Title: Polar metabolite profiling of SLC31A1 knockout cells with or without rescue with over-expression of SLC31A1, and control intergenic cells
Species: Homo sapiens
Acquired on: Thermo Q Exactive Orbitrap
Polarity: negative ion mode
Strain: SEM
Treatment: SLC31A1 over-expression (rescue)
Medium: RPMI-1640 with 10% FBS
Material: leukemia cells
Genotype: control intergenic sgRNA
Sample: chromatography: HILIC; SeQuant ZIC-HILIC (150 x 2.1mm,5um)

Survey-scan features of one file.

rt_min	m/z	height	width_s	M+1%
8.30	329.902	3.0e6	33	15
8.30	394.081	5.3e5	9	-
8.30	116.929	3.7e6	16	-
8.30	304.036	1.8e6	14	-
8.30	201.041	8.0e5	24	-
8.30	164.039	3.9e5	13	-
8.30	395.008	3.5e5	30	-
8.30	335.022	3.3e5	14	-
8.30	351.038	3.1e5	12	-
8.32	391.970	1.0e6	13	-
8.32	366.087	4.1e5	10	27
8.33	262.950	2.4e6	16	12
8.33	275.022	4.6e5	10	-
8.33	319.029	4.4e5	19	-
8.33	170.053	4.3e5	11	-
8.33	88.988	3.8e5	11	-
8.33	261.042	3.6e5	15	-
8.36	170.939	1.1e6	14	-
8.36	272.022	1.0e6	16	14
8.36	100.934	6.4e5	21	-
8.36	333.028	6.4e5	13	-
8.36	353.090	5.5e5	8	-
8.36	163.016	3.4e5	13	-
8.38	365.084	2.2e6	10	-
8.38	232.940	1.9e6	15	-
8.38	375.086	1.8e6	6	-
8.38	323.043	1.5e6	14	9
8.38	300.977	1.5e6	8	10
8.38	200.950	1.4e6	19	-
8.38	372.074	1.3e6	8	-
8.38	363.975	1.1e6	12	-
8.38	181.072	1.0e6	13	-
8.38	123.902	9.0e5	11	-
8.38	404.951	8.6e5	7	-
8.38	335.073	6.8e5	8	-
8.38	236.988	5.8e5	23	-
8.38	411.097	3.5e5	7	-
8.38	135.019	3.5e5	18	-
8.40	344.079	1.4e6	8	-
8.41	309.053	1.6e6	7	-
8.41	332.044	1.1e6	20	-
8.41	109.041	7.9e5	14	-
8.41	157.062	7.5e5	10	-
8.41	172.955	7.1e5	16	-
8.41	374.089	4.5e5	6	-
8.41	331.047	3.6e5	15	-
8.41	142.944	3.3e5	11	-
8.44	95.980	2.0e6	19	-
8.44	304.049	1.8e6	16	-
8.44	167.021	1.2e6	10	-
8.44	178.844	6.8e5	11	-
8.44	316.981	4.9e5	13	-
8.44	191.037	4.1e5	8	-
8.44	232.051	3.5e5	6	-
8.46	279.069	1.4e6	5	-
8.46	180.842	8.6e5	8	-
8.46	264.966	5.1e5	6	-
8.46	193.035	4.6e5	5	-
8.46	389.067	3.4e5	6	-
8.48	307.067	8.5e5	8	-
8.48	664.119	5.1e5	11	-
8.49	338.078	3.1e6	9	-
8.49	147.030	1.9e6	11	-
8.49	351.055	1.2e6	10	-
8.49	234.955	9.4e5	13	-
8.49	157.012	7.1e5	10	-
8.49	303.052	6.8e5	7	-
8.49	279.177	5.4e5	3	-
8.49	324.063	4.8e5	5	-
8.49	310.056	4.3e5	4	-
8.49	247.047	4.2e5	6	-
8.49	105.008	4.0e5	10	-
8.49	385.026	3.9e5	6	-
8.49	274.038	3.5e5	12	-
8.52	197.808	3.1e6	14	-
8.52	313.024	3.1e6	10	-
8.52	195.811	2.5e6	13	-
8.52	321.045	1.4e6	12	-
8.52	293.050	1.2e6	7	-
8.52	134.988	1.1e6	10	-
8.52	135.022	1.1e6	10	-
8.52	134.889	9.1e5	6	-
8.52	453.087	8.9e5	4	-
8.52	135.038	8.9e5	6	-
8.52	343.034	7.7e5	9	-
8.52	185.969	7.5e5	10	-
8.52	357.031	6.6e5	8	-
8.52	278.929	6.1e5	11	-
8.52	295.013	6.0e5	5	-
8.52	99.926	5.1e5	5	-
8.52	395.000	4.6e5	6	-
8.52	452.090	3.7e5	6	-
8.53	349.039	1.1e6	11	-
8.54	341.018	2.1e6	14	13
8.54	192.988	1.4e6	10	-
8.54	329.073	9.8e5	14	-
8.54	323.060	6.9e5	9	-
8.54	183.013	5.9e5	8	-
8.54	245.015	5.3e5	5	-
8.54	291.034	3.6e5	8	-
8.57	199.805	1.4e6	16	-
8.57	135.072	9.7e5	10	-
8.57	112.999	6.9e5	22	-
8.57	335.979	5.7e5	6	-
8.57	279.176	4.8e5	6	-
8.57	297.883	4.1e5	6	-
8.59	249.043	3.8e6	5	-
8.59	262.062	1.9e6	7	-
8.59	244.027	1.6e6	13	-
8.59	363.974	1.5e6	5	-
8.59	332.044	1.3e6	8	-
8.59	423.077	1.1e6	8	-
8.59	451.071	8.6e5	10	-
8.59	248.046	7.8e5	6	-
8.59	76.763	6.1e5	6	-
8.59	422.080	5.3e5	12	-
8.59	293.069	5.0e5	8	-
8.59	479.066	4.6e5	5	-
8.59	246.030	3.8e5	6	-
8.59	314.026	3.5e5	5	-
8.61	247.027	1.4e6	6	-
8.61	291.053	1.1e6	6	-
8.61	290.057	4.8e5	3	-
8.61	450.075	3.7e5	8	-
8.62	233.047	3.5e6	6	-
8.62	279.069	3.3e6	2	-
8.62	161.026	2.5e6	14	-
8.62	327.057	2.5e6	9	-
8.62	169.025	2.3e6	10	-
8.62	203.037	2.0e6	6	-
8.62	299.062	1.5e6	4	-
8.62	232.051	1.3e6	5	-
8.62	325.059	9.2e5	8	-
8.62	272.022	8.3e5	6	-
8.62	293.032	7.8e5	6	-
8.62	322.014	7.3e5	7	-
8.62	369.014	7.2e5	13	-
8.62	353.054	6.4e5	6	-
8.62	243.031	5.6e5	3	-
8.62	347.043	3.3e5	5	-
8.64	383.027	3.2e6	5	-
8.64	380.987	1.0e6	27	-
8.64	365.053	8.2e5	6	-
8.64	325.095	5.2e5	5	-
8.64	403.037	3.4e5	5	-
8.65	382.030	2.0e6	6	-
8.65	410.026	1.6e6	5	-
8.65	275.022	1.6e6	5	-
8.65	261.043	1.3e6	6	-
8.65	322.047	1.1e6	4	-
8.65	413.038	1.1e6	5	-
8.65	166.015	9.6e5	127	-
8.65	277.944	9.2e5	12	-
8.65	134.989	8.9e5	6	-
8.65	295.886	8.8e5	7	-
8.65	364.070	8.3e5	6	-
8.65	294.052	8.2e5	6	-
8.65	277.057	8.0e5	6	-
8.65	461.004	8.0e5	5	-
8.65	296.886	7.6e5	5	-
8.65	267.998	7.1e5	5	-
8.65	262.038	7.0e5	6	-
8.65	381.011	6.9e5	6	-
8.65	412.041	6.6e5	5	-
8.65	292.888	6.0e5	3	-
8.65	394.009	5.8e5	8	-
8.65	264.073	5.3e5	3	-
8.65	266.804	4.3e5	3	-
8.65	437.969	4.1e5	3	-
8.65	242.067	3.9e5	6	-
8.65	274.026	3.6e5	5	-
8.65	320.093	3.6e5	3	-
8.65	294.886	3.4e5	8	-
8.65	488.004	3.3e5	3	-
8.65	373.070	3.2e5	8	-
8.65	406.080	3.2e5	5	-
8.67	411.022	2.6e6	5	16
8.67	546.959	1.5e6	10	18
8.67	322.083	7.6e5	7	-
8.67	283.011	7.5e5	6	-
8.67	278.025	4.2e5	13	-
8.67	438.966	4.2e5	6	-
8.67	351.075	3.0e6	8	15
8.67	235.992	2.9e6	9	-
8.67	323.079	2.6e6	6	20
8.67	268.018	1.9e6	7	-
8.67	315.985	1.8e6	6	-
8.67	333.063	1.7e6	5	-
8.67	262.057	1.4e6	5	-
8.67	229.035	1.4e6	11	-
8.67	394.939	1.3e6	21	-
8.67	199.036	1.3e6	10	-
8.67	326.881	1.2e6	9	-
8.67	346.992	1.2e6	8	-
8.67	625.950	1.2e6	9	33
8.67	361.058	1.1e6	6	-
8.67	217.036	1.1e6	11	-
8.67	290.069	1.1e6	4	29
8.67	240.003	1.0e6	5	-
8.67	323.882	9.7e5	8	-
